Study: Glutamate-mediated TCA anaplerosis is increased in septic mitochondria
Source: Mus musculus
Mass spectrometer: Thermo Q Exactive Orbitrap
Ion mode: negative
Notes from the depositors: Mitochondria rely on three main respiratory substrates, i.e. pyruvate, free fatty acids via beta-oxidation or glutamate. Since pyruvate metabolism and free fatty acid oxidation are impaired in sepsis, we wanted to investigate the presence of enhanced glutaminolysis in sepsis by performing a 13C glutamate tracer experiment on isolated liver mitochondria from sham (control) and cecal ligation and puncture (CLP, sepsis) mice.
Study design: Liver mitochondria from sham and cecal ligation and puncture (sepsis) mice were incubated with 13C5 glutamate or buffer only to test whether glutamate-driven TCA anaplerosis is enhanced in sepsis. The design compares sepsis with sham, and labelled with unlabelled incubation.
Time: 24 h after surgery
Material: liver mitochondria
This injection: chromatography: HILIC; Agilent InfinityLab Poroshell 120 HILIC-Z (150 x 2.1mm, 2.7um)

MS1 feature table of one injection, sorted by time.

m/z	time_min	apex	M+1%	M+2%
558.450	30.73	2.7e5	37	55
323.200	30.74	9.8e5	15	25
203.129	30.74	9.4e5	10	-
347.245	30.74	7.7e5	21	-
569.480	30.74	5.7e5	36	-
546.285	30.75	4.9e5	28	-
483.274	30.77	5.0e5	28	-
343.229	30.77	5.0e5	26	-
291.197	30.77	2.9e5	17	-
397.308	30.77	2.3e5	25	-
337.287	30.78	2.7e5	-	-
269.213	30.80	3.5e6	18	-
653.302	30.80	2.6e5	40	-
327.255	30.81	4.4e5	22	-
550.460	30.81	2.5e5	36	-
533.290	30.81	1.8e6	30	6
297.244	30.82	2.9e6	19	-
457.402	30.82	1.2e6	28	-
353.216	30.82	4.1e5	-	-
413.376	30.83	2.9e6	26	4
337.206	30.84	2.3e6	18	-
362.238	30.84	5.0e5	17	-
357.313	30.85	2.4e5	20	-
571.290	30.86	3.1e6	28	5
332.272	30.87	4.5e5	-	-
570.285	30.87	4.0e5	-	-
392.293	30.88	1.8e6	-	-
621.305	30.88	6.1e5	31	-
597.306	30.88	5.4e5	30	-
371.292	30.88	2.4e5	-	-
301.161	30.89	7.3e5	24	-
319.229	30.89	4.9e5	25	-
249.187	30.92	1.5e6	17	-
346.287	30.92	3.3e5	-	-
812.532	30.92	2.2e5	-	-
557.290	30.93	1.6e6	30	6
496.269	30.93	1.4e6	23	4
205.160	30.94	4.3e6	-	-
309.281	30.94	1.4e6	-	-
522.285	30.96	4.1e5	33	-
386.238	30.96	3.9e5	24	-
299.260	30.97	1.8e6	23	-
422.329	30.99	2.8e6	-	-
421.204	30.99	6.5e5	20	-
674.184	30.99	5.0e5	41	-
481.332	30.99	2.3e5	-	-
483.274	31.00	3.1e6	24	4
434.238	31.00	2.0e6	27	-
299.235	31.00	1.4e6	16	-
150.002	31.00	4.7e5	-	-
440.387	31.00	2.5e5	27	-
415.355	31.01	1.6e6	26	-
213.187	31.01	1.1e6	14	-
428.282	31.01	9.6e5	32	-
240.234	31.01	5.6e5	15	-
310.284	31.01	3.3e5	-	-
500.408	31.01	2.3e5	-	-
413.376	31.02	2.5e6	25	-
591.293	31.02	3.5e5	28	-
476.364	31.02	2.3e5	-	-
212.166	31.03	5.5e5	17	-
272.224	31.03	3.4e5	-	-
423.332	31.05	7.0e5	-	-
335.246	31.06	2.5e6	19	-
115.921	31.06	1.4e6	-	-
381.233	31.06	1.4e6	17	-
441.265	31.06	1.1e6	17	36
468.284	31.06	1.0e6	23	-
99.926	31.06	3.1e5	-	-
142.124	31.06	2.8e5	-	-
461.269	31.06	2.7e5	-	-
405.288	31.07	5.3e6	23	2
455.329	31.07	2.3e6	33	6
269.249	31.07	1.1e6	19	-
401.132	31.07	6.7e5	21	15
461.153	31.07	3.3e5	-	-
283.240	31.07	2.2e5	-	-
346.287	31.10	2.8e5	-	-
225.187	31.11	5.4e6	16	-
599.360	31.11	3.9e5	42	-
371.318	31.11	2.4e5	-	-
597.306	31.12	1.4e6	33	5
653.302	31.12	3.0e5	38	-
388.254	31.13	4.4e5	23	-
572.301	31.15	2.7e5	31	-
323.169	31.16	4.3e5	21	-
554.528	31.16	3.2e5	36	-
443.387	31.16	2.5e5	-	-
345.244	31.17	2.6e6	23	2
425.259	31.19	5.1e5	18	-
559.306	31.21	7.9e5	33	-
269.261	31.21	7.8e5	17	-
428.351	31.21	6.2e5	27	-
368.329	31.22	5.0e5	26	-
213.187	31.23	2.6e6	16	-
367.232	31.23	5.4e5	26	-
220.147	31.24	4.7e5	14	-
346.287	31.24	3.1e5	-	-
321.244	31.26	7.2e5	21	-
417.212	31.27	4.8e5	26	-
526.461	31.28	5.5e5	37	-
301.167	31.28	3.1e5	-	-
346.287	31.29	3.5e5	-	-
417.335	31.30	1.2e6	-	-
316.148	31.30	2.5e5	34	-
295.229	31.31	6.2e5	19	-
346.251	31.31	2.1e5	-	-
415.355	31.34	2.0e6	27	-
535.306	31.35	2.0e6	27	4
418.338	31.35	2.8e5	-	-
299.271	31.35	2.4e5	-	-
374.282	31.36	2.9e5	21	-
346.287	31.37	4.1e5	-	-
301.161	31.39	1.3e6	22	-
341.270	31.41	3.6e5	25	-
212.073	31.41	2.8e5	-	-
440.351	31.42	3.2e5	-	-
321.211	31.44	6.9e5	18	-
498.264	31.45	2.7e6	28	4
248.203	31.45	3.3e5	-	-
275.202	31.47	1.8e6	16	-
474.264	31.47	1.6e6	-	-
205.160	31.48	2.4e6	-	-
353.216	31.48	4.1e5	25	-
311.260	31.51	2.2e5	-	-
446.293	31.52	6.6e5	26	-
475.268	31.52	3.8e5	-	-
487.413	31.53	3.0e5	29	-
425.376	31.54	1.4e6	26	-
600.332	31.54	8.2e5	-	-
400.287	31.54	3.2e5	31	-
485.434	31.58	3.5e5	30	-
415.319	31.58	3.5e5	-	-
522.264	31.59	4.5e5	35	-
496.413	31.59	2.8e5	39	-
333.206	31.60	4.4e5	16	-
601.335	31.60	2.7e5	-	-
614.512	31.60	2.3e5	-	-
577.336	31.60	4.8e5	-	-
346.287	31.60	4.3e5	-	-
583.354	31.62	2.7e5	-	-
371.318	31.64	4.9e5	25	-
381.248	31.65	2.5e5	-	-
416.327	31.66	4.2e5	-	-
212.166	31.67	6.7e5	-	-
576.332	31.68	1.6e6	-	-
759.664	31.68	6.7e5	49	12
266.213	31.68	3.9e5	-	-
773.679	31.68	3.9e5	60	15
346.287	31.68	3.3e5	-	-
254.250	31.69	4.1e6	17	2
125.097	31.69	7.1e5	9	-
509.395	31.69	6.0e5	33	-
873.747	31.71	5.1e5	63	18
782.496	31.73	8.4e5	-	-
758.496	31.73	5.0e5	-	-
299.260	31.73	3.5e5	18	-
269.249	31.74	2.0e6	19	-
283.276	31.75	1.4e6	17	-
554.455	31.76	4.6e5	39	-
441.204	31.77	3.6e5	24	-
355.297	31.78	1.5e6	22	-
303.234	31.78	1.0e6	22	-
450.264	31.78	6.7e5	-	-
494.434	31.78	2.6e5	33	-
809.515	31.81	4.4e5	-	-
239.202	31.82	9.1e5	15	-
568.544	31.85	4.0e5	37	-
347.260	31.85	3.2e5	35	-
346.287	31.85	3.1e5	-	-
240.234	31.86	1.7e6	17	-
745.648	31.86	3.7e5	46	-
859.732	31.86	2.9e5	62	-
495.379	31.86	2.6e5	28	-
527.481	31.87	1.4e6	34	7
371.329	31.87	4.3e5	-	-
338.271	31.88	2.4e5	-	-
309.187	31.89	5.1e5	26	-
415.355	31.89	4.5e5	25	-
336.375	31.90	1.1e6	16	-
239.060	31.90	4.6e5	-	-
277.218	31.90	3.1e5	20	-
335.369	31.90	2.4e5	-	-
759.500	31.90	2.4e5	-	-
814.558	31.90	2.2e5	-	-
252.359	31.91	1.4e6	-	-
223.029	31.91	6.7e5	-	-
323.260	31.91	3.9e5	22	-
586.647	31.91	3.4e5	39	-
816.573	31.93	3.4e6	-	-
669.598	31.93	2.8e5	-	-
840.573	31.94	1.9e6	50	-
485.434	31.94	2.3e5	28	-
552.332	31.96	1.7e6	29	-
788.543	31.96	3.3e5	-	-
283.276	31.97	1.6e6	19	-
469.439	31.97	1.0e6	35	-
668.595	31.97	6.7e5	-	-
808.511	31.97	5.9e5	-	-
866.588	31.97	4.7e5	-	-
820.596	31.97	3.2e5	-	-
343.297	31.97	2.1e5	-	-
817.577	31.98	1.7e6	-	-
842.589	31.98	1.5e6	-	-
844.604	31.98	4.2e5	52	-
241.218	32.00	1.2e6	17	-
867.591	32.00	2.8e5	-	-
524.300	32.04	1.9e6	22	6
559.478	32.04	3.1e5	-	-
346.287	32.04	2.9e5	-	-
673.563	32.04	2.7e5	43	-
537.321	32.04	2.5e5	-	-
309.205	32.05	1.3e6	18	-
760.512	32.05	3.4e5	47	-
864.572	32.05	2.8e5	-	-
818.590	32.06	2.2e6	52	-
843.592	32.06	7.2e5	-	-
783.499	32.06	3.8e5	-	-
784.513	32.09	3.1e5	-	-
459.328	32.10	2.7e5	-	-
388.298	32.11	4.0e6	29	4
325.218	32.11	2.8e6	23	-
448.319	32.11	1.1e6	31	-
424.275	32.11	2.4e5	-	-
187.098	32.11	2.2e5	-	-
790.559	32.11	2.1e5	-	-
415.355	32.12	1.4e6	23	-
469.403	32.12	6.0e5	32	-
511.306	32.12	2.2e5	-	-
339.302	32.14	6.6e5	23	-
606.282	32.14	6.5e5	35	-
765.525	32.14	2.3e5	-	-
489.279	32.15	8.0e5	26	-
411.276	32.16	1.6e6	24	-
446.359	32.16	2.8e5	-	-
582.283	32.17	7.7e5	35	-
1025.554	32.18	8.4e5	-	-
416.327	32.18	5.8e5	21	11
346.287	32.18	4.0e5	-	-
383.221	32.18	3.3e5	23	-
1049.553	32.18	3.3e5	-	-
507.373	32.18	3.1e5	-	-
435.276	32.18	2.9e5	35	-
526.286	32.19	2.4e6	13	-
1001.555	32.19	7.1e5	-	-
633.493	32.19	2.3e5	42	-
977.556	32.19	3.6e5	-	-
528.476	32.19	2.1e5	-	-
1026.557	32.20	4.7e5	37	-
303.234	32.21	1.2e6	26	-
1002.558	32.21	3.9e5	38	-
277.208	32.21	2.2e5	-	-
355.297	32.22	1.2e6	23	-
457.402	32.23	1.2e6	28	-
609.493	32.23	2.9e5	41	-
978.559	32.23	2.2e5	32	-
359.221	32.24	5.4e5	21	-
500.295	32.24	3.0e5	-	-
555.443	32.24	2.2e5	39	-
723.578	32.25	2.8e5	52	-
623.508	32.25	2.3e5	40	-
473.284	32.26	3.2e6	29	6
1044.604	32.27	7.1e5	-	-
297.244	32.27	5.7e5	17	-
552.311	32.28	9.6e5	-	-
844.547	32.28	3.0e5	52	-
524.259	32.28	2.9e5	-	-
277.212	32.29	3.3e5	-	-
820.547	32.29	2.9e5	-	-
524.263	32.29	2.2e5	-	-
254.250	32.30	2.8e6	-	-
125.097	32.30	4.7e5	-	-
796.547	32.30	4.6e5	53	-
553.314	32.31	3.7e5	-	-
500.261	32.31	3.3e5	-	-
773.679	32.31	2.3e5	-	-
1043.600	32.32	1.3e6	-	-
1021.607	32.32	2.6e5	-	-
255.253	32.33	4.3e5	-	-
708.349	32.33	2.5e5	-	-
500.299	32.34	3.2e5	-	-
1019.601	32.35	1.2e6	54	-
995.602	32.35	5.2e5	-	-
612.332	32.35	4.9e5	29	-
873.747	32.35	4.1e5	58	23
588.332	32.35	3.2e5	-	-
1045.606	32.35	2.5e5	-	-
265.218	32.36	9.1e5	18	-
528.311	32.36	8.8e5	34	-
323.154	32.38	5.4e5	17	11
836.534	32.38	4.2e5	-	-
383.176	32.39	8.0e5	14	13
327.234	32.39	7.2e5	28	-
835.531	32.42	8.3e5	-	-
504.311	32.44	4.3e6	-	-
171.103	32.44	6.1e5	-	-
996.605	32.44	3.3e5	-	-
594.343	32.44	2.5e5	35	-
606.378	32.44	2.4e5	-	-
387.276	32.45	2.1e6	23	-
554.303	32.45	4.0e5	-	-
596.538	32.45	3.3e5	-	-
489.279	32.45	3.3e5	35	-
505.314	32.47	1.2e6	17	-
299.260	32.47	1.0e6	-	-
280.237	32.47	3.5e5	-	-
487.413	32.47	3.4e5	37	-
565.336	32.47	3.0e5	-	-
554.492	32.48	3.9e5	-	-
564.332	32.50	9.7e5	-	-
255.224	32.50	8.5e5	-	-
578.328	32.50	2.5e5	54	-
500.261	32.50	2.3e5	-	-
411.276	32.52	3.5e5	33	-
481.333	32.52	3.4e5	36	-
253.225	32.54	7.7e5	15	-
253.209	32.54	3.8e5	-	-
581.480	32.54	2.6e5	31	-
820.547	32.55	4.2e5	67	-
796.547	32.55	3.3e5	57	-
772.548	32.56	1.5e6	46	-
253.226	32.56	7.1e5	-	-
336.224	32.56	3.2e5	-	-
253.228	32.56	2.3e5	-	-
253.211	32.57	8.9e5	-	-
469.403	32.59	2.2e5	-	-
699.578	32.60	8.9e5	52	8
657.532	32.60	3.1e5	49	-
255.225	32.61	1.7e6	5	-
335.221	32.61	1.3e6	-	-
507.443	32.61	1.1e6	38	-
599.509	32.61	6.2e5	38	-
585.493	32.62	6.7e5	40	-
457.402	32.65	9.6e5	33	-
660.350	32.67	7.5e5	40	-
413.376	32.67	2.3e5	-	-
242.221	32.68	5.6e5	-	-
578.326	32.71	2.9e5	-	-
605.465	32.72	2.2e5	-	-
241.218	32.73	3.2e6	-	-
558.487	32.73	9.1e5	35	-
355.297	32.73	6.2e5	25	-
403.308	32.73	5.9e5	21	-
446.359	32.73	3.5e5	-	-
463.329	32.74	1.8e6	23	-
165.041	32.75	3.0e5	-	-
345.284	32.76	2.1e6	19	-
529.464	32.77	3.7e5	-	-
367.359	32.77	3.5e5	-	-
332.272	32.77	3.0e5	-	-
505.376	32.78	5.3e6	27	4
445.355	32.78	1.4e6	-	-
369.277	32.82	5.9e5	18	-
223.029	32.83	3.6e5	-	-
402.314	32.84	1.1e6	31	-
462.335	32.84	3.8e5	26	-
328.225	32.85	3.1e5	-	-
774.595	32.87	8.7e5	30	-
327.220	32.87	8.2e5	16	-
327.214	32.87	2.9e5	-	-
730.552	32.87	2.5e5	-	-
328.964	32.88	2.4e5	-	-
894.152	32.89	2.2e5	-	-
846.562	32.90	4.2e6	51	16
283.244	32.90	3.0e6	23	3
659.508	32.90	1.8e6	47	-
773.592	32.90	1.6e6	-	-
673.523	32.90	1.4e6	45	-
677.455	32.90	1.3e6	45	12
72.833	32.90	7.1e5	-	-
81.810	32.90	5.6e5	-	-
72.832	32.90	3.8e5	-	-
72.944	32.90	3.3e5	-	-
325.515	32.90	2.4e5	-	-
409.237	32.90	3.9e6	24	4
894.560	32.90	7.3e5	63	23
870.561	32.90	5.2e5	51	15
328.227	32.90	5.1e5	-	-
325.275	32.90	3.7e5	27	-
363.210	32.91	1.4e6	28	38
504.302	32.91	2.5e5	-	-
731.546	32.92	5.9e5	62	-
655.496	32.92	3.3e5	41	-
241.218	32.93	3.3e6	-	-
327.246	32.93	1.3e6	32	-
327.249	32.93	5.6e5	-	-
491.240	32.93	2.5e5	-	-
387.276	32.94	1.8e6	22	-
301.218	32.95	4.0e5	-	-
330.244	32.95	3.5e5	-	-
821.114	32.95	2.4e5	-	-
87.045	32.96	3.4e6	-	-
487.413	32.96	4.7e5	34	-
239.060	32.96	3.0e5	-	-
859.530	33.01	4.7e5	-	-
323.221	33.01	3.1e5	-	-
526.460	33.01	2.2e5	-	-
332.271	33.03	2.3e5	-	-
697.439	33.04	2.5e5	-	-
346.287	33.05	3.3e5	-	-
